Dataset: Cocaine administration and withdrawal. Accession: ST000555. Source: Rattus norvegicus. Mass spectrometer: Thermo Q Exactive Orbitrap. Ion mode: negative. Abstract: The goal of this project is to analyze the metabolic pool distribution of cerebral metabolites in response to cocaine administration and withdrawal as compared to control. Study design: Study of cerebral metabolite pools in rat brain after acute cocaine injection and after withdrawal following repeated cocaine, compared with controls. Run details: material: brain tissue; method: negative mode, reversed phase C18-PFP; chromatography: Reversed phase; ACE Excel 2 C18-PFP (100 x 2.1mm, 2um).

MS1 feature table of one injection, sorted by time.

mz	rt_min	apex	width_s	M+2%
194.1	2.29	5.7e5	2	1
815.8	2.32	5.0e4	2	-
122.0	2.35	4.6e4	2	-
389.2	2.39	4.6e4	2	8
444.1	2.39	6.6e4	2	-
354.1	2.39	4.5e4	2	-
269.1	2.39	4.3e4	2	10
851.2	2.42	6.3e4	2	18
224.0	2.43	6.2e4	2	-
231.1	2.44	9.3e4	2	-
380.1	2.50	5.3e4	2	6
822.7	2.53	4.3e4	2	-
309.1	2.58	8.5e4	2	9
414.1	2.60	2.5e5	4	5
858.2	2.63	8.3e4	3	13
389.1	2.64	3.6e5	2	9
225.2	2.65	5.2e4	21	-
422.1	2.68	6.1e4	9	-
446.2	2.72	1.1e5	2	8
414.1	2.72	3.6e5	2	4
814.9	2.72	8.5e4	2	12
187.0	2.73	1.0e5	2	6
828.8	2.73	3.9e4	2	11
400.2	2.76	4.7e5	2	4
800.9	2.76	1.1e5	2	17
823.2	2.76	4.2e4	2	26
739.1	2.83	1.4e5	2	-
206.0	2.86	4.1e4	2	5
620.2	2.88	5.2e4	2	-
336.1	2.88	4.7e4	2	12
198.0	2.88	4.4e6	2	-
200.0	2.88	1.4e6	2	1
396.9	2.88	8.7e5	2	-
398.9	2.88	5.7e5	2	16
419.1	2.88	1.3e5	2	-
396.3	2.88	1.1e5	2	-
821.0	2.88	9.2e4	2	-
823.0	2.88	5.2e4	2	-
618.1	2.88	3.9e4	3	-
471.2	2.89	1.3e5	2	10
421.1	2.89	6.5e4	2	29
819.0	2.89	5.6e4	2	-
738.1	2.91	4.4e4	1	-
443.9	2.91	4.0e4	1	-
736.0	2.91	9.5e4	2	-
537.0	2.92	1.1e5	2	13
898.1	2.92	9.2e4	2	-
607.9	2.92	5.4e4	2	12
783.3	2.92	4.2e4	2	-
900.1	2.92	4.1e4	2	-
360.1	2.93	5.1e5	5	-
245.0	2.93	3.1e5	2	2
362.1	2.93	1.9e5	5	3
605.9	2.93	1.7e5	2	-
491.1	2.93	4.8e4	2	-
721.0	2.94	2.8e5	3	-
723.0	2.94	2.0e5	3	21
743.2	2.94	4.9e4	3	-
745.2	2.94	4.0e4	3	-
888.7	2.95	6.3e4	2	-
738.0	2.98	3.8e4	2	9
735.9	2.99	8.2e4	2	-
255.1	3.00	6.9e5	2	2
751.0	3.00	2.4e5	2	24
750.4	3.00	5.4e4	3	-
375.1	3.00	5.0e4	2	-
528.3	3.01	4.1e4	2	-
350.1	3.01	6.0e4	2	10
530.9	3.06	1.4e5	2	15
265.1	3.07	5.9e5	2	7
970.4	3.08	9.6e4	2	-
293.1	3.09	1.9e5	2	5
226.1	3.12	1.1e5	2	-
228.1	3.12	3.9e4	2	-
242.0	3.12	9.6e5	2	-
244.0	3.12	9.1e5	2	1
486.8	3.12	3.5e5	2	-
484.7	3.12	1.9e5	2	-
488.8	3.12	1.7e5	2	3
509.0	3.12	8.0e4	3	-
507.0	3.12	4.8e4	2	-
998.8	3.12	3.8e4	2	-
528.3	3.14	1.3e5	2	8
337.1	3.27	9.6e4	2	4
935.3	3.41	7.9e4	4	7
895.1	3.46	2.0e5	2	-
895.6	3.46	1.7e5	3	-
952.2	3.46	1.3e5	3	-
596.6	3.46	5.3e4	1	-
850.7	3.47	1.3e5	2	3
824.8	3.48	4.3e4	2	6
329.3	3.49	4.8e4	2	5
849.9	3.53	9.5e4	2	-
774.2	3.53	4.5e4	3	-
849.3	3.54	3.8e4	3	-
748.0	3.59	6.1e4	2	-
798.9	3.60	1.3e5	2	-
451.4	3.60	1.1e5	2	7
638.9	3.60	6.1e4	3	-
513.1	3.60	7.4e4	2	9
